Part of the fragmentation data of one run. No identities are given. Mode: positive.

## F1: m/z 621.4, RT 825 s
[221.2,359] / [273.4,692] / [286.1,158] / [295.7,155] / [309.3,232] / [327.2,104] / [339.4,224] / [355.3,150] / [457.2,113] / [460.3,167] / [502.8,315] / [504.4,147] / [516.8,107] / [539.5,277] / [547.5,230] / [564.2,115] / [574.8,218] / [581.6,125] / [583.1,117] / [603.1,486] / [604.2,999] / [612.7,610]

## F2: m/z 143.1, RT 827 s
[70.9,43] / [83.1,20] / [86.0,29] / [97.0,192] / [99.0,47] / [101.0,21] / [101.8,434] / [107.2,28] / [110.9,999] / [111.7,41] / [114.9,71] / [115.9,31] / [121.9,170] / [122.6,136] / [125.0,508] / [127.9,22] / [128.6,40] / [130.9,62] / [131.7,158] / [139.9,27] / [143.0,170]

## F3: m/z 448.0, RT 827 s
[241.0,106] / [251.0,91] / [268.0,82] / [287.0,444] / [348.2,297] / [349.9,72] / [355.1,70] / [359.2,249] / [363.2,166] / [376.4,64] / [385.2,111] / [387.1,134] / [411.2,617] / [412.0,216] / [413.1,240] / [415.1,72] / [423.6,239] / [428.6,307] / [429.3,999] / [430.3,768] / [431.0,107] / [438.4,241]

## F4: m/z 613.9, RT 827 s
[229.5,129] / [251.0,151] / [289.2,91] / [372.8,216] / [385.2,217] / [476.5,181] / [493.6,113] / [514.9,95] / [538.7,157] / [542.3,246] / [546.8,257] / [552.9,96] / [555.1,213] / [555.8,96] / [575.9,999] / [584.8,137] / [595.3,272] / [596.3,152] / [600.1,395] / [604.2,270] / [604.9,533] / [614.2,199]

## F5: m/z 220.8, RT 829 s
[90.8,96] / [130.1,100] / [145.1,161] / [157.2,106] / [159.1,205] / [164.0,110] / [176.3,115] / [177.0,245] / [178.0,267] / [179.1,280] / [179.9,130] / [185.0,106] / [185.7,103] / [191.2,147] / [193.1,255] / [198.9,265] / [200.1,155] / [202.3,184] / [202.9,976] / [204.2,625] / [211.4,159] / [221.1,999]

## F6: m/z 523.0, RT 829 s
[177.6,90] / [199.0,192] / [251.2,214] / [270.6,118] / [274.1,165] / [291.1,169] / [339.1,209] / [349.9,117] / [370.1,128] / [379.3,100] / [390.7,178] / [393.8,179] / [433.2,207] / [459.3,169] / [460.9,142] / [477.2,255] / [482.2,159] / [487.4,300] / [502.4,226] / [504.9,206] / [505.7,231] / [511.5,999]

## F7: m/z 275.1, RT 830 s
[127.2,21] / [135.1,25] / [155.2,23] / [169.0,35] / [203.1,21] / [212.7,30] / [215.1,146] / [219.1,88] / [230.0,26] / [233.2,50] / [234.1,44] / [237.0,21] / [239.2,44] / [256.5,78] / [257.1,999] / [258.1,257] / [260.8,21]

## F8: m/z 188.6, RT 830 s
[115.8,38] / [126.0,52] / [138.1,21] / [143.0,28] / [144.1,20] / [144.9,26] / [146.9,116] / [147.9,305] / [159.8,35] / [161.0,83] / [166.0,45] / [167.4,155] / [167.9,999] / [170.0,183] / [171.0,99] / [173.1,48] / [175.5,29] / [176.7,122] / [179.0,49] / [179.8,74]

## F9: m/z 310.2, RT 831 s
[176.1,54] / [195.1,84] / [206.9,76] / [217.2,52] / [220.1,26] / [230.5,154] / [231.4,32] / [236.8,55] / [240.3,84] / [242.1,61] / [246.2,58] / [261.2,87] / [265.3,58] / [268.6,95] / [269.1,42] / [278.1,57] / [280.1,36] / [291.9,370] / [292.4,121] / [293.0,999] / [297.7,53] / [310.3,163]

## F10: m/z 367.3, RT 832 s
[115.0,53] / [117.0,381] / [151.2,46] / [174.2,86] / [175.0,999] / [193.0,198] / [216.0,56] / [233.2,366] / [251.3,153] / [255.2,56] / [275.3,63] / [284.4,57] / [287.0,47] / [290.8,123] / [308.9,78] / [317.0,133] / [321.0,335] / [331.3,135] / [334.1,111] / [339.0,102] / [349.1,887] / [350.1,43]

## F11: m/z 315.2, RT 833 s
[161.2,28] / [163.0,20] / [184.9,58] / [195.2,28] / [209.1,26] / [214.9,24] / [231.2,49] / [233.3,17] / [241.0,173] / [255.2,116] / [259.2,28] / [261.0,30] / [268.9,19] / [273.5,38] / [279.2,63] / [286.9,31] / [287.5,45] / [297.2,209] / [298.0,26] / [300.2,29] / [306.0,51] / [315.2,999]

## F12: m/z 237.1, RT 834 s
[107.0,23] / [109.0,22] / [119.0,39] / [131.0,70] / [133.0,63] / [134.9,76] / [137.0,51] / [149.1,78] / [157.1,28] / [159.1,999] / [161.1,50] / [163.0,92] / [173.1,85] / [177.1,392] / [181.0,391] / [191.2,53] / [195.0,34] / [201.1,60] / [219.1,453]

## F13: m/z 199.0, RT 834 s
[66.9,135] / [68.8,334] / [71.9,131] / [78.9,154] / [80.9,274] / [82.9,653] / [85.9,138] / [93.0,240] / [94.9,310] / [96.9,666] / [100.0,186] / [106.9,402] / [111.0,316] / [114.0,135] / [121.0,349] / [125.1,134] / [128.1,201] / [157.9,838] / [163.1,141] / [180.0,126] / [181.0,267] / [199.2,999]

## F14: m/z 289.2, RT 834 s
[107.0,64] / [109.0,62] / [145.0,104] / [171.0,48] / [187.1,61] / [201.2,91] / [211.1,76] / [221.1,65] / [229.1,348] / [231.2,48] / [232.7,69] / [233.3,65] / [243.0,52] / [245.1,43] / [247.1,46] / [247.9,203] / [253.3,81] / [254.1,55] / [268.7,103] / [271.2,999] / [272.3,61] / [279.6,50]

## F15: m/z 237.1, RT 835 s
[107.0,54] / [131.0,41] / [133.0,170] / [149.0,77] / [151.0,99] / [157.0,84] / [161.1,113] / [163.1,50] / [165.0,49] / [169.1,204] / [175.2,50] / [179.1,179] / [181.1,45] / [182.9,39] / [184.9,64] / [193.0,40] / [194.9,33] / [197.0,124] / [197.8,106] / [203.1,204] / [218.1,82] / [221.0,999]

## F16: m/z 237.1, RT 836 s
[93.1,40] / [93.9,25] / [113.2,26] / [119.9,32] / [122.2,42] / [134.1,46] / [138.2,32] / [159.1,179] / [160.1,999] / [162.2,50] / [163.2,55] / [164.1,97] / [174.2,37] / [177.2,51] / [178.1,326] / [180.9,72] / [182.0,250] / [192.1,41] / [193.1,39] / [197.0,38] / [202.2,112] / [220.1,473]

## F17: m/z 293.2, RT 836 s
[100.9,999] / [159.1,32] / [175.1,29] / [181.3,37] / [183.1,28] / [198.0,27] / [203.1,38] / [216.9,133] / [219.2,42] / [235.1,54] / [237.2,74] / [249.2,25] / [251.2,47] / [252.0,206] / [257.1,48] / [275.1,249] / [284.2,35]

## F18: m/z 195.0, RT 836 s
[57.9,45] / [88.8,49] / [133.0,57] / [134.9,143] / [137.9,65] / [149.1,39] / [152.9,40] / [153.8,999] / [174.2,39] / [177.1,101] / [195.1,85]

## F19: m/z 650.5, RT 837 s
[331.7,149] / [337.1,438] / [451.1,58] / [541.4,131] / [557.9,116] / [565.6,98] / [570.0,102] / [591.9,474] / [593.1,306] / [594.9,69] / [600.3,130] / [606.4,155] / [614.4,90] / [615.2,774] / [632.3,999]

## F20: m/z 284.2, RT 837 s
[95.0,95] / [134.3,47] / [149.1,75] / [163.2,164] / [171.2,56] / [188.1,47] / [202.3,60] / [205.3,120] / [212.4,70] / [238.2,66] / [239.0,999] / [240.3,70] / [243.0,214] / [247.3,61] / [248.5,48] / [249.1,80] / [252.1,52] / [265.3,124] / [266.2,468] / [266.9,214] / [275.2,107] / [284.3,612]

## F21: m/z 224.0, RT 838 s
[92.9,62] / [104.9,51] / [121.0,62] / [122.9,51] / [134.7,58] / [163.0,40] / [165.0,691] / [165.9,54] / [177.0,297] / [178.0,322] / [179.1,95] / [182.3,151] / [183.0,999] / [187.0,39] / [189.1,64] / [195.3,39] / [203.2,113] / [205.2,167] / [206.2,159] / [207.1,66] / [215.4,75] / [224.4,79]

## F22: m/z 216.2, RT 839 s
[120.9,42] / [138.3,32] / [155.1,29] / [156.1,93] / [159.9,33] / [168.7,50] / [169.3,47] / [169.9,223] / [171.1,172] / [172.9,145] / [174.9,961] / [183.9,64] / [188.1,52] / [189.0,50] / [192.6,32] / [195.9,68] / [197.4,230] / [198.1,999] / [199.2,213] / [204.2,46] / [207.0,208] / [216.1,553]

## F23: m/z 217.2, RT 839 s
[72.9,132] / [83.0,85] / [99.0,102] / [127.0,240] / [129.9,103] / [131.7,88] / [145.1,547] / [154.2,107] / [158.9,97] / [161.9,106] / [164.1,176] / [170.9,550] / [172.3,381] / [173.0,211] / [174.9,631] / [175.9,639] / [185.0,227] / [196.2,349] / [199.0,999] / [199.8,85] / [208.3,149] / [217.2,975]

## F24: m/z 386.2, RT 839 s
[133.3,29] / [189.2,23] / [208.8,183] / [217.8,162] / [233.2,40] / [235.2,46] / [288.1,223] / [292.1,43] / [297.2,123] / [306.7,93] / [308.2,113] / [309.1,96] / [323.2,212] / [341.2,999] / [342.5,136] / [345.1,63] / [350.7,408] / [354.6,215] / [368.3,633] / [369.2,796] / [385.9,87] / [386.5,178]

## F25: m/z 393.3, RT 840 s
[148.9,999] / [149.9,579] / [151.1,339] / [168.1,246] / [209.2,101] / [261.4,60] / [266.0,122] / [280.0,442] / [280.6,111] / [281.1,479] / [290.4,56] / [296.1,167] / [308.3,104] / [312.0,114] / [325.2,75] / [329.3,70] / [333.2,110] / [339.2,163] / [351.8,106] / [353.2,59] / [365.3,77] / [375.2,815]

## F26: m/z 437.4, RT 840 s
[164.1,27] / [293.9,26] / [295.5,32] / [327.2,29] / [339.0,36] / [391.1,246] / [392.0,999] / [392.6,21] / [401.3,31] / [408.3,48] / [409.1,39] / [410.5,59] / [419.1,178] / [425.5,33] / [427.8,71]

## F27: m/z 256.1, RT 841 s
[130.2,111] / [156.2,46] / [173.3,24] / [200.0,33] / [210.2,44] / [211.1,21] / [214.9,147] / [228.3,48] / [238.1,104] / [239.1,999] / [256.0,113]

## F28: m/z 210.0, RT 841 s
[85.1,69] / [110.9,48] / [127.0,999] / [150.1,94] / [151.1,46] / [152.0,59] / [154.0,196] / [164.7,77] / [167.3,70] / [168.1,68] / [168.9,679] / [181.1,170] / [189.1,53] / [190.0,48] / [191.0,146] / [192.1,361] / [193.0,152] / [193.7,51] / [194.2,232] / [195.3,56] / [197.6,67] / [210.2,394]

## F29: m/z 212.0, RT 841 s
[94.0,120] / [119.0,177] / [135.0,32] / [153.3,111] / [161.4,34] / [169.2,41] / [170.0,184] / [170.9,197] / [173.8,50] / [176.3,45] / [176.8,74] / [183.0,48] / [184.2,42] / [190.9,101] / [191.5,61] / [193.2,89] / [194.1,362] / [195.0,353] / [199.4,63] / [203.1,51] / [211.7,91] / [212.2,999]

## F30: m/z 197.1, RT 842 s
[81.0,24] / [82.9,30] / [95.0,141] / [106.9,22] / [119.0,53] / [121.1,48] / [133.0,34] / [135.0,186] / [137.1,32] / [151.0,34] / [155.0,55] / [155.9,185] / [161.0,162] / [176.2,127] / [177.0,42] / [178.2,34] / [179.0,999] / [180.1,20] / [184.6,33] / [188.1,20] / [197.1,22]

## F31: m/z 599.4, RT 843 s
[207.5,157] / [229.8,279] / [243.1,355] / [251.6,317] / [273.5,560] / [307.0,285] / [415.2,145] / [441.0,246] / [457.1,369] / [471.7,173] / [472.7,363] / [529.1,239] / [536.8,207] / [545.1,153] / [555.0,151] / [561.6,248] / [563.0,238] / [568.9,192] / [581.7,999] / [582.3,842] / [583.1,890] / [590.4,666]

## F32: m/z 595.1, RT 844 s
[227.1,29] / [241.2,38] / [273.0,21] / [275.5,49] / [287.0,999] / [291.0,243] / [309.0,539] / [329.2,150] / [365.3,34] / [395.2,24] / [413.1,25] / [417.3,20] / [434.8,30] / [461.0,38] / [488.1,36] / [536.7,52] / [550.3,37] / [558.1,29] / [558.7,20] / [559.5,27] / [576.4,58] / [577.2,209]

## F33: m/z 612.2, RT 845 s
[184.1,147] / [185.2,50] / [207.7,241] / [223.0,50] / [265.0,48] / [301.2,104] / [324.9,197] / [339.3,212] / [356.1,316] / [409.5,206] / [412.3,86] / [437.3,145] / [476.2,146] / [486.0,53] / [499.2,109] / [526.7,182] / [554.5,173] / [575.3,107] / [576.0,177] / [577.0,176] / [593.4,38] / [594.2,999]

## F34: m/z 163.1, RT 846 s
[73.0,78] / [89.0,165] / [90.9,270] / [95.1,39] / [101.0,81] / [104.9,27] / [107.0,999] / [120.0,49] / [121.0,173] / [121.9,559] / [133.1,21] / [135.1,103] / [139.9,122] / [142.3,51] / [145.0,344] / [151.0,68] / [152.8,27] / [154.5,25] / [163.0,342]

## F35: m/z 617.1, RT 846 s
[181.9,22] / [309.1,179] / [331.1,999] / [332.1,256] / [431.2,36] / [467.3,58] / [517.7,34] / [570.9,73] / [589.1,276] / [598.1,72] / [599.2,75] / [604.8,27]

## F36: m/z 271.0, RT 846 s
[95.2,138] / [98.9,40] / [119.9,192] / [124.1,108] / [145.0,45] / [148.0,80] / [153.2,121] / [158.0,78] / [174.9,107] / [177.1,141] / [188.9,46] / [192.7,79] / [211.1,238] / [215.2,180] / [225.3,112] / [225.9,137] / [227.1,87] / [229.0,129] / [230.1,176] / [252.0,548] / [253.1,999] / [271.4,121]

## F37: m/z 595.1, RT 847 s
[164.9,21] / [273.3,21] / [287.0,999] / [288.0,623] / [291.0,341] / [292.0,110] / [308.4,65] / [309.0,783] / [310.1,471] / [329.0,154] / [330.1,38] / [444.2,21] / [536.8,28] / [561.1,24] / [577.1,41] / [577.9,147] / [586.3,21]

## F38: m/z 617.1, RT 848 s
[239.0,33] / [307.2,26] / [309.0,130] / [310.2,38] / [311.0,25] / [330.5,71] / [331.1,999] / [332.1,540] / [536.1,27] / [581.5,25] / [582.3,43] / [587.6,24] / [589.0,82] / [590.1,140] / [599.5,58] / [600.2,151]

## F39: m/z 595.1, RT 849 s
[287.1,999] / [288.0,430] / [289.2,404] / [291.1,181] / [292.2,177] / [293.1,95] / [308.9,534] / [310.0,448] / [311.0,399] / [329.0,130] / [330.0,65] / [346.8,26] / [351.4,37] / [395.9,52] / [408.5,54] / [546.6,23] / [554.1,29] / [576.3,46] / [578.0,41] / [579.1,173] / [585.0,81] / [585.7,40]

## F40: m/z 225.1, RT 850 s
[68.7,50] / [82.8,999] / [100.1,55] / [121.0,72] / [125.0,475] / [140.9,48] / [143.0,250] / [149.2,64] / [163.2,39] / [164.9,234] / [166.1,60] / [167.1,112] / [169.2,65] / [175.2,38] / [179.1,40] / [182.7,54] / [184.1,244] / [193.1,43] / [197.2,43] / [203.9,161] / [207.0,333] / [225.2,138]

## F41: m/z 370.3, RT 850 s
[123.1,999] / [136.8,59] / [147.1,235] / [147.8,70] / [154.3,222] / [199.2,359] / [217.1,115] / [218.2,161] / [261.4,58] / [267.9,73] / [278.2,102] / [286.7,171] / [292.1,129] / [324.8,72] / [327.4,66] / [328.1,406] / [328.8,234] / [339.3,75] / [343.0,61] / [352.4,883] / [353.2,169] / [363.1,187]

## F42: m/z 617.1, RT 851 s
[184.0,40] / [251.9,33] / [271.0,59] / [291.0,38] / [305.1,107] / [309.0,95] / [331.0,872] / [332.0,999] / [333.1,472] / [340.9,57] / [362.3,30] / [472.4,49] / [483.0,43] / [499.2,37] / [515.4,51] / [521.5,25] / [565.3,58] / [576.9,52] / [583.4,96] / [590.2,157] / [600.4,659] / [601.3,281]

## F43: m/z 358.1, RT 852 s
[180.7,204] / [209.3,199] / [227.1,255] / [235.0,260] / [239.0,218] / [252.6,233] / [256.2,223] / [271.7,323] / [290.2,436] / [295.1,311] / [299.2,724] / [301.3,999] / [306.8,238] / [313.2,200] / [316.7,732] / [321.7,196] / [323.2,733] / [339.4,959] / [340.2,987] / [341.3,770] / [344.3,396] / [348.6,366]

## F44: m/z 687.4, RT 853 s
[339.3,459] / [345.1,153] / [377.1,167] / [381.2,40] / [414.5,160] / [428.6,340] / [431.6,103] / [449.0,99] / [483.2,186] / [519.5,57] / [549.2,515] / [591.2,49] / [598.9,197] / [641.3,272] / [649.0,238] / [651.1,836] / [652.2,314] / [653.2,569] / [669.0,999] / [669.6,160] / [672.0,282]

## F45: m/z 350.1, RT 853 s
[145.1,55] / [156.9,67] / [162.1,53] / [201.1,56] / [206.0,54] / [217.1,69] / [225.1,99] / [226.1,102] / [253.4,41] / [262.2,49] / [278.7,67] / [281.3,393] / [282.2,146] / [304.0,325] / [309.0,999] / [310.3,49] / [321.6,68] / [328.9,57] / [332.1,196] / [332.8,87] / [334.1,46] / [340.4,180]

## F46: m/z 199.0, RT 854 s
[67.0,139] / [68.9,407] / [71.9,137] / [79.0,149] / [81.0,410] / [83.0,728] / [86.0,133] / [92.9,315] / [94.9,314] / [96.9,699] / [99.9,227] / [106.9,378] / [110.9,358] / [114.0,195] / [120.9,338] / [125.0,163] / [128.1,191] / [158.0,627] / [163.0,135] / [180.1,115] / [181.0,395] / [199.1,999]

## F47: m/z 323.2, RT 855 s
[109.1,138] / [135.1,107] / [151.2,127] / [156.1,125] / [167.1,167] / [183.1,181] / [207.0,155] / [235.0,280] / [263.3,615] / [267.2,172] / [268.2,207] / [269.1,185] / [277.0,100] / [278.0,150] / [281.2,196] / [282.2,442] / [284.2,183] / [287.1,252] / [295.3,188] / [305.1,999] / [305.7,135] / [306.3,117]

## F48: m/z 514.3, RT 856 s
[215.1,113] / [259.3,23] / [347.1,76] / [391.3,44] / [399.8,25] / [404.6,28] / [468.0,25] / [478.5,57] / [479.3,817] / [496.2,21] / [497.1,999] / [505.7,20]

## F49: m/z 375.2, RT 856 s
[163.1,69] / [178.2,28] / [205.1,55] / [223.1,154] / [225.2,67] / [268.4,22] / [269.2,22] / [276.1,26] / [278.1,42] / [292.5,35] / [293.2,98] / [297.0,32] / [311.3,184] / [315.2,36] / [317.5,34] / [329.1,65] / [335.7,31] / [339.1,141] / [343.1,51] / [356.4,21] / [357.1,999] / [359.3,43]

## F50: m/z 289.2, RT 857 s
[108.9,91] / [145.1,367] / [148.8,135] / [159.1,246] / [167.0,124] / [189.3,127] / [194.9,97] / [199.1,171] / [215.1,85] / [225.1,325] / [229.1,313] / [230.9,220] / [233.0,272] / [235.4,110] / [241.1,92] / [243.2,145] / [247.8,594] / [253.0,657] / [257.9,103] / [271.1,999] / [272.2,122] / [280.6,81]

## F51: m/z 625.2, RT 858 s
[234.1,68] / [242.2,25] / [279.2,53] / [291.1,223] / [309.1,397] / [317.0,999] / [359.0,105] / [378.6,54] / [394.9,48] / [440.0,69] / [459.2,53] / [483.9,33] / [488.9,23] / [569.9,23] / [598.5,57] / [606.3,92] / [607.4,245]

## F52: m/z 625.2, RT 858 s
[229.7,125] / [292.1,146] / [294.7,278] / [299.9,179] / [301.3,120] / [309.0,719] / [310.1,430] / [317.2,828] / [318.1,999] / [369.7,147] / [434.2,277] / [438.9,88] / [494.8,142] / [573.2,67] / [581.3,221] / [584.7,64] / [590.6,75] / [593.6,75] / [601.2,106] / [607.4,759] / [608.4,396] / [614.7,138]

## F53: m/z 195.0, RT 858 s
[57.8,47] / [88.9,36] / [133.0,53] / [135.0,174] / [137.9,49] / [149.0,27] / [152.9,62] / [153.9,999] / [159.1,25] / [166.0,36] / [176.9,165] / [195.1,44]

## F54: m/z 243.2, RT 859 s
[88.9,46] / [125.1,22] / [158.7,48] / [162.7,23] / [173.0,25] / [180.8,36] / [183.1,63] / [197.2,44] / [198.2,999] / [199.1,34] / [201.1,62] / [201.9,63] / [205.0,27] / [207.0,102] / [211.0,40] / [215.3,32] / [215.9,41] / [222.1,47] / [224.3,129] / [225.0,348] / [226.0,245] / [243.2,147]

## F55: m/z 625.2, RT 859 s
[253.0,75] / [309.1,120] / [317.0,130] / [318.2,99] / [319.2,504] / [382.1,143] / [427.2,80] / [428.1,111] / [441.4,115] / [442.4,124] / [465.1,999] / [511.2,161] / [547.0,136] / [563.1,141] / [564.3,218] / [569.0,108] / [573.2,160] / [591.3,248] / [593.4,88] / [595.3,107] / [609.3,126] / [614.6,152]

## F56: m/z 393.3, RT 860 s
[149.0,945] / [150.0,281] / [150.9,775] / [167.0,191] / [168.1,137] / [186.4,118] / [199.2,100] / [215.0,119] / [266.2,137] / [276.1,150] / [280.0,536] / [281.1,290] / [291.1,142] / [315.2,101] / [319.1,100] / [329.0,208] / [332.7,123] / [335.1,159] / [352.2,243] / [375.3,999] / [376.4,135] / [384.4,439]

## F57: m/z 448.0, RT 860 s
[130.3,244] / [285.3,380] / [286.9,697] / [301.3,811] / [318.9,296] / [353.1,295] / [366.7,227] / [367.4,325] / [371.3,228] / [375.3,973] / [379.1,438] / [384.3,473] / [386.5,324] / [406.1,566] / [407.0,222] / [410.9,552] / [419.0,543] / [420.5,252] / [424.8,684] / [429.1,818] / [430.1,999] / [431.1,300]

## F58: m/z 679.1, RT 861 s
[226.9,72] / [292.7,74] / [482.0,49] / [538.5,116] / [539.2,66] / [543.4,119] / [551.3,110] / [604.5,136] / [610.5,175] / [612.5,116] / [630.1,72] / [633.0,291] / [633.7,467] / [634.2,999] / [643.5,226] / [644.0,145] / [650.5,91] / [655.7,126] / [657.9,193] / [661.1,230] / [671.0,29] / [679.4,197]

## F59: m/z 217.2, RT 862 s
[73.0,216] / [111.1,88] / [127.0,453] / [137.2,128] / [143.0,116] / [145.1,135] / [147.2,120] / [155.0,170] / [157.0,143] / [160.1,95] / [163.2,83] / [171.0,474] / [172.2,406] / [173.0,161] / [175.0,219] / [175.7,748] / [176.3,146] / [189.2,172] / [196.2,215] / [199.0,999] / [204.3,134] / [217.0,779]

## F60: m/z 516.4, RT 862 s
[216.3,83] / [284.9,54] / [307.1,169] / [320.0,83] / [320.9,112] / [325.1,43] / [334.9,87] / [353.4,23] / [360.7,154] / [365.1,41] / [380.2,33] / [396.7,34] / [403.1,54] / [441.3,54] / [448.1,43] / [481.1,114] / [498.6,39] / [499.2,999]

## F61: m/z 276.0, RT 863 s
[106.9,47] / [111.2,41] / [168.0,90] / [188.0,132] / [194.2,67] / [198.2,39] / [204.1,47] / [206.2,62] / [207.1,133] / [208.4,99] / [216.2,55] / [217.2,63] / [229.5,42] / [230.9,121] / [234.9,999] / [240.0,57] / [241.0,45] / [252.7,71] / [257.0,104] / [258.2,405] / [259.1,86] / [262.2,94]

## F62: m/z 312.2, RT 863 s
[230.0,26] / [264.2,352] / [276.2,300] / [294.2,999] / [312.3,29]

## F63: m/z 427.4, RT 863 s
[128.9,181] / [147.0,23] / [149.8,20] / [167.1,20] / [190.8,32] / [209.1,30] / [251.2,41] / [269.0,999] / [286.9,375] / [315.1,43] / [320.9,60] / [329.1,26] / [331.3,74] / [341.3,49] / [346.7,49] / [358.9,22] / [369.2,21] / [394.7,32] / [407.2,22] / [409.1,250]

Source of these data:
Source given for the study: sea water
MS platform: TSQ Vantage (Thermo Scientific)
Material: surface seawater
Method: reverse phase LC, TSQ Vantage SRM, ESI
Setting: coastal bay, surface water
Data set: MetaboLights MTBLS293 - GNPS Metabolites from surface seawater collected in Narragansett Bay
